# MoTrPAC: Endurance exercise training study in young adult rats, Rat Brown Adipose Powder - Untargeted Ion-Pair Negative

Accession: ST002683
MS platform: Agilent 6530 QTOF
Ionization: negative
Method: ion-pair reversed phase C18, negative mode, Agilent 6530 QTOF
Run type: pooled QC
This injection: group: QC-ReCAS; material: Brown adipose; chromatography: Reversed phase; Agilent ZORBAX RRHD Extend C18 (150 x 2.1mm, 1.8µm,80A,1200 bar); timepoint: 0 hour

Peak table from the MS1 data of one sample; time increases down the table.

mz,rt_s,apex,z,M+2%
712.440,954,4.9e3,1,-
250.146,954,4.2e3,-,-
800.393,954,4.0e3,1,-
481.124,954,2.7e3,-,-
802.486,954,2.3e3,1,-
877.503,954,2.0e3,1,-
433.332,954,1.9e3,-,-
953.041,955,3.1e3,-,-
450.300,955,2.8e3,-,-
680.417,955,2.6e3,-,-
885.372,955,2.5e3,-,-
1122.998,955,2.5e3,-,-
970.348,955,2.5e3,-,-
491.323,955,2.3e3,-,-
736.056,955,2.1e3,-,-
593.480,955,2.0e3,-,-
683.392,955,2.0e3,-,-
905.518,955,1.9e3,2,-
947.519,955,1.9e3,-,-
283.265,956,6.6e3,1,-
574.333,956,4.1e3,-,-
907.529,956,3.1e3,-,-
651.079,956,2.8e3,-,-
828.503,956,2.4e3,-,-
744.288,956,2.1e3,-,-
829.267,956,2.0e3,-,-
487.160,956,1.9e3,-,-
633.487,956,1.9e3,-,-
552.351,957,8.6e3,1,-
820.220,957,8.0e3,-,-
905.198,957,5.4e3,-,-
1075.152,957,3.0e3,-,-
528.474,957,2.0e3,-,-
990.174,958,4.9e3,-,-
568.317,958,2.1e3,-,-
961.627,958,2.1e3,-,-
828.612,959,6.5e3,1,15
1088.651,959,6.1e3,1,-
562.313,959,5.7e3,1,-
562.359,959,5.3e3,1,-
1173.627,959,3.6e3,1,-
919.514,959,1.9e3,-,-
465.321,959,1.9e3,-,-
214.181,959,1.8e3,-,-
568.362,960,5.7e3,-,-
143.991,960,4.6e3,-,-
835.548,960,4.4e3,-,-
749.359,960,4.2e3,1,-
834.531,960,4.1e3,-,-
820.516,960,2.1e3,-,-
495.306,960,2.0e3,-,-
558.331,961,3.4e3,1,-
1190.719,961,3.0e3,1,-
437.268,961,2.1e3,-,-
746.387,961,2.1e3,1,-
293.249,962,7.0e3,1,-
611.526,962,3.6e3,-,-
848.546,962,2.8e3,1,-
878.628,962,2.4e3,-,-
752.332,963,4.6e3,1,-
1056.817,964,5.7e3,1,34
945.577,964,4.9e3,1,-
584.472,964,3.4e3,-,-
942.602,964,3.2e3,1,-
1138.819,964,2.4e3,-,-
837.309,964,2.3e3,1,-
414.358,964,1.8e3,-,-
425.187,965,8.3e3,1,-
697.460,965,4.6e3,1,-
893.679,965,4.5e3,1,-
504.217,965,4.2e3,1,-
398.176,965,3.3e3,-,-
948.549,965,3.2e3,-,-
501.243,965,2.9e3,-,-
355.158,965,2.7e3,-,-
434.170,965,2.3e3,-,-
700.434,966,4.1e3,1,-
507.191,966,3.2e3,-,-
630.386,966,3.2e3,1,-
510.166,966,2.2e3,-,-
923.864,966,1.9e3,1,-
608.393,967,3.0e3,-,-
611.367,968,4.8e3,1,-
1051.517,968,2.1e3,-,-
604.364,969,2.5e3,-,-
479.374,969,2.2e3,-,-
904.554,969,2.0e3,-,-
907.530,970,3.8e3,-,-
709.405,970,2.4e3,-,-
416.242,972,6.1e3,1,-
413.267,972,5.6e3,-,-
717.504,972,5.5e3,-,-
886.614,972,4.7e3,1,21
527.258,972,4.2e3,-,-
939.739,972,3.8e3,1,-
889.586,972,3.7e3,1,-
755.444,972,2.9e3,1,-
646.426,972,2.9e3,-,-
732.453,972,2.9e3,1,-
669.458,972,2.8e3,-,-
